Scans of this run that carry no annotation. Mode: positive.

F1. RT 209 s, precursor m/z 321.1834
> 321.1790 / 100
> 304.1737 / 22
> 303.1695 / 80
> 249.1435 / 8
> 211.0577 / 8
> 201.1315 / 8
> 189.0669 / 10
> 183.1355 / 10
> 175.0635 / 10
> 166.1297 / 9
> 135.9446 / 9
> 127.1126 / 13
> 121.0398 / 38
> 120.0830 / 9

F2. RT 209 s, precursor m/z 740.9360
> 740.9255 / 100
> 739.2141 / 20
> 738.9482 / 26
> 738.4542 / 63
> 732.4113 / 19
> 730.4203 / 13
> 614.3586 / 13
> 484.2524 / 10
> 417.2115 / 12
> 393.2174 / 10
> 325.1577 / 16
> 305.1770 / 14
> 237.1485 / 13
> 133.0847 / 14

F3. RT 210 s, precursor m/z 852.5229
> 773.4532 / 71
> 699.7150 / 69
> 678.7229 / 71
> 627.9651 / 83
> 572.8430 / 69
> 531.2892 / 83
> 515.2222 / 69
> 412.9665 / 69
> 397.2054 / 80
> 319.9339 / 100
> 261.1536 / 74
> 195.1234 / 71
> 151.0311 / 77
> 129.1033 / 69

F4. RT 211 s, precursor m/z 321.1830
> 321.1799 / 100
> 319.1902 / 15
> 319.1175 / 8
> 312.1653 / 8
> 304.1717 / 9
> 303.1720 / 38
> 249.1466 / 13
> 234.0836 / 9
> 160.1060 / 8
> 147.1157 / 9
> 140.0550 / 9
> 139.0535 / 14
> 121.0406 / 28
> 105.0306 / 9

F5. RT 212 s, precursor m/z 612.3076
> 463.2288 / 12
> 441.1571 / 15
> 417.1452 / 13
> 349.1045 / 12
> 307.1648 / 26
> 301.1824 / 15
> 295.0990 / 24
> 284.1744 / 22
> 283.1666 / 100
> 205.0927 / 12
> 161.0962 / 12
> 131.0512 / 14
> 124.0492 / 11
> 107.0499 / 28

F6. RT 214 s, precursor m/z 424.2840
> 424.2814 / 100
> 422.2553 / 9
> 389.1830 / 7
> 281.0847 / 8
> 262.1005 / 7
> 239.1599 / 8
> 219.0783 / 8
> 201.1274 / 7
> 171.1607 / 7
> 165.0875 / 7
> 163.1492 / 7
> 123.0416 / 8
> 110.0718 / 17
> 100.1178 / 6

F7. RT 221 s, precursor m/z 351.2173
> 351.2150 / 100
> 349.2033 / 7
> 349.1629 / 18
> 291.1867 / 6
> 265.0666 / 8
> 261.0970 / 7
> 229.1494 / 7
> 199.1317 / 6
> 189.0914 / 6
> 183.1139 / 6
> 179.1059 / 6
> 146.0925 / 6
> 129.0566 / 7
> 100.9909 / 6

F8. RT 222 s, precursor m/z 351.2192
> 349.1951 / 100
> 349.1579 / 50
> 344.2440 / 42
> 308.1909 / 56
> 292.2020 / 32
> 228.8215 / 41
> 220.0828 / 32
> 209.1498 / 29
> 195.1011 / 39
> 189.1051 / 32
> 171.0540 / 30
> 170.0595 / 44
> 161.0608 / 29
> 139.0520 / 36

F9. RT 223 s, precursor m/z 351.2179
> 351.2131 / 100
> 349.1951 / 14
> 349.1581 / 8
> 345.1445 / 3
> 329.2031 / 3
> 275.1529 / 3
> 269.0563 / 3
> 261.1098 / 3
> 211.1307 / 5
> 209.0836 / 3
> 203.0561 / 3
> 195.1029 / 5
> 193.1216 / 5
> 93.0421 / 3

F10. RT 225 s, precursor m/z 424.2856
> 424.2808 / 100
> 368.3446 / 6
> 360.1677 / 6
> 331.2162 / 6
> 307.1517 / 9
> 253.1401 / 6
> 219.0988 / 6
> 175.9985 / 6
> 168.0768 / 6
> 156.0775 / 8
> 139.9961 / 8
> 121.0363 / 7
> 110.0717 / 5
> 109.0662 / 9

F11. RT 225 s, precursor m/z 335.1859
> 335.1833 / 100
> 333.1998 / 9
> 333.1664 / 7
> 325.1826 / 7
> 318.1475 / 7
> 299.1876 / 7
> 298.1541 / 8
> 290.2512 / 8
> 280.1425 / 7
> 265.1022 / 8
> 249.0822 / 8
> 204.0745 / 8
> 158.0623 / 8
> 149.0609 / 14

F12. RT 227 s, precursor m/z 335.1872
> 335.1840 / 100
> 333.2039 / 16
> 333.1674 / 11
> 290.1530 / 6
> 283.0848 / 7
> 276.1037 / 6
> 267.1749 / 8
> 267.1446 / 7
> 236.0750 / 7
> 206.0875 / 10
> 203.0478 / 7
> 185.1021 / 7
> 149.1264 / 7
> 135.0767 / 10

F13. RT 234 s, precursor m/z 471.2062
> 468.3000 / 14
> 387.7483 / 7
> 359.1720 / 10
> 310.1498 / 25
> 309.1476 / 100
> 235.0749 / 9
> 203.1184 / 8
> 179.0799 / 8
> 162.0657 / 9
> 157.0673 / 7
> 151.1067 / 7
> 148.0503 / 9
> 147.0384 / 8
> 119.0816 / 8

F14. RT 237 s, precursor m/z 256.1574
> 239.1328 / 6
> 219.2222 / 6
> 212.2034 / 6
> 177.1661 / 7
> 175.1448 / 6
> 172.0408 / 5
> 164.0807 / 21
> 163.0759 / 100
> 139.1106 / 5
> 135.1159 / 7
> 125.0987 / 5
> 106.0395 / 5
> 105.0337 / 38
> 103.0756 / 6

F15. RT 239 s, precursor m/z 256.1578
> 239.1305 / 5
> 170.1891 / 4
> 164.0782 / 10
> 163.0751 / 100
> 153.1322 / 4
> 105.0334 / 26

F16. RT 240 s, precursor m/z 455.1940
> 455.1886 / 100
> 453.2072 / 16
> 452.2692 / 5
> 437.3178 / 3
> 411.7267 / 3
> 331.2226 / 3
> 282.1253 / 3
> 271.1278 / 3
> 268.0983 / 3
> 257.2465 / 3
> 242.1124 / 3
> 209.1583 / 3
> 195.0371 / 3
> 100.1018 / 3

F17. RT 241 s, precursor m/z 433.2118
> 433.2063 / 100
> 403.1469 / 7
> 389.1818 / 10
> 370.1706 / 7
> 245.1344 / 7
> 231.1185 / 6
> 227.1265 / 10
> 217.1111 / 8
> 189.1198 / 7
> 173.0774 / 10
> 171.1033 / 6
> 155.0705 / 18
> 129.0656 / 7
> 111.0442 / 7

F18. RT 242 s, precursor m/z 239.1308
> 219.1304 / 6
> 217.1460 / 7
> 205.1202 / 5
> 205.0839 / 7
> 168.0587 / 6
> 164.0767 / 14
> 163.0760 / 100
> 131.0882 / 6
> 123.0442 / 8
> 118.0992 / 6
> 117.0941 / 6
> 109.0994 / 7
> 105.0332 / 64
> 103.9027 / 6

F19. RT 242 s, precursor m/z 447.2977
> 447.2917 / 22
> 445.2646 / 7
> 434.2016 / 14
> 433.2053 / 100
> 409.0665 / 6
> 392.2124 / 7
> 342.1187 / 6
> 318.2325 / 6
> 307.1097 / 9
> 261.1113 / 10
> 227.1243 / 8
> 173.0823 / 14
> 155.0703 / 7
> 125.1009 / 6

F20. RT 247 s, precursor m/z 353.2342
> 353.2300 / 100
> 351.2153 / 22
> 332.1425 / 4
> 309.1340 / 4
> 303.1577 / 5
> 267.1780 / 4
> 261.1067 / 4
> 259.1815 / 7
> 239.1703 / 4
> 151.0921 / 4
> 140.1444 / 4
> 121.0691 / 4
> 106.0804 / 5
> 93.0717 / 4

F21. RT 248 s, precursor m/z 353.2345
> 351.2180 / 100
> 351.1852 / 94
> 331.2336 / 43
> 324.1544 / 45
> 297.1760 / 74
> 267.1585 / 43
> 233.1515 / 59
> 223.0764 / 51
> 195.9768 / 49
> 161.0565 / 59
> 155.1067 / 78
> 133.0555 / 43
> 105.0733 / 76
> 92.0552 / 45

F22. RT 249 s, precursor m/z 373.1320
> 373.1287 / 100
> 343.0812 / 14
> 327.0459 / 10
> 311.1857 / 11
> 299.0453 / 8
> 280.1685 / 7
> 277.2113 / 10
> 245.1536 / 7
> 204.0829 / 8
> 165.1307 / 8
> 153.0176 / 10
> 142.0762 / 7
> 141.1298 / 7
> 91.0545 / 7

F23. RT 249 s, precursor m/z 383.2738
> 381.2183 / 10
> 363.2342 / 8
> 341.1596 / 7
> 313.0824 / 8
> 295.1798 / 9
> 251.1290 / 7
> 237.1605 / 8
> 193.1448 / 10
> 192.1366 / 100
> 175.0291 / 8
> 167.7959 / 8
> 119.0491 / 32
> 92.0551 / 7
> 91.0566 / 8

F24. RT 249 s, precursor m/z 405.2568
> 387.2367 / 21
> 369.2339 / 13
> 249.0570 / 8
> 245.1471 / 8
> 232.1317 / 10
> 220.2125 / 8
> 217.1313 / 9
> 216.1335 / 8
> 215.1239 / 12
> 214.1195 / 100
> 173.1169 / 8
> 171.1241 / 8
> 167.0627 / 7
> 102.0928 / 9

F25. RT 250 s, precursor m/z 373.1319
> 373.1273 / 100
> 343.0849 / 10
> 335.1711 / 8
> 328.0426 / 7
> 327.0409 / 10
> 319.0701 / 7
> 315.0862 / 14
> 270.0421 / 10
> 252.1225 / 6
> 186.1313 / 6
> 163.0722 / 7
> 153.0188 / 13
> 111.1188 / 7
> 107.0882 / 6

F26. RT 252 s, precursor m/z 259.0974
> 259.0941 / 100
> 257.2462 / 29
> 242.1590 / 10
> 240.0967 / 9
> 223.1758 / 9
> 222.9976 / 8
> 216.1571 / 8
> 215.2033 / 9
> 209.1147 / 10
> 205.1907 / 8
> 165.1257 / 8
> 137.0618 / 9
> 110.1048 / 9
> 98.0694 / 9

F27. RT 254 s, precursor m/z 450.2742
> 416.2329 / 14
> 415.2303 / 78
> 398.2257 / 8
> 397.2167 / 31
> 333.1614 / 9
> 295.6754 / 8
> 246.1461 / 16
> 245.1374 / 100
> 227.1278 / 41
> 189.1171 / 13
> 153.0891 / 9
> 139.0535 / 8
> 137.0967 / 8
> 123.0437 / 10

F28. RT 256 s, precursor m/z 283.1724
> 277.1519 / 6
> 267.1922 / 6
> 266.1781 / 6
> 263.2281 / 6
> 240.2336 / 8
> 189.1264 / 25
> 147.0805 / 15
> 135.1136 / 9
> 135.0720 / 6
> 133.0636 / 20
> 123.0812 / 6
> 108.0532 / 14
> 107.0488 / 100
> 105.0692 / 6

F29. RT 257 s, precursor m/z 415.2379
> 415.2326 / 100
> 397.2202 / 9
> 355.0281 / 6
> 298.2688 / 8
> 261.1061 / 7
> 231.0977 / 7
> 227.1273 / 38
> 207.1419 / 7
> 189.1101 / 6
> 171.1034 / 10
> 135.0419 / 7
> 125.0959 / 10
> 122.0444 / 7
> 99.0800 / 6

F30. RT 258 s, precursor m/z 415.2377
> 415.2321 / 100
> 413.2128 / 13
> 397.2216 / 21
> 354.2830 / 8
> 293.0725 / 8
> 245.1100 / 8
> 228.1312 / 13
> 227.1291 / 54
> 189.1093 / 9
> 171.1003 / 12
> 155.1013 / 8
> 125.0977 / 15
> 107.0593 / 9
> 99.0424 / 9

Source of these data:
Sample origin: Homo sapiens
Mass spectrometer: maXis
Study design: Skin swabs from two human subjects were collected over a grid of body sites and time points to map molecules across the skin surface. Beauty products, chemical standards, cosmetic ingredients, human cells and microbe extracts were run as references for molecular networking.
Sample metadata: material: skin swab
Data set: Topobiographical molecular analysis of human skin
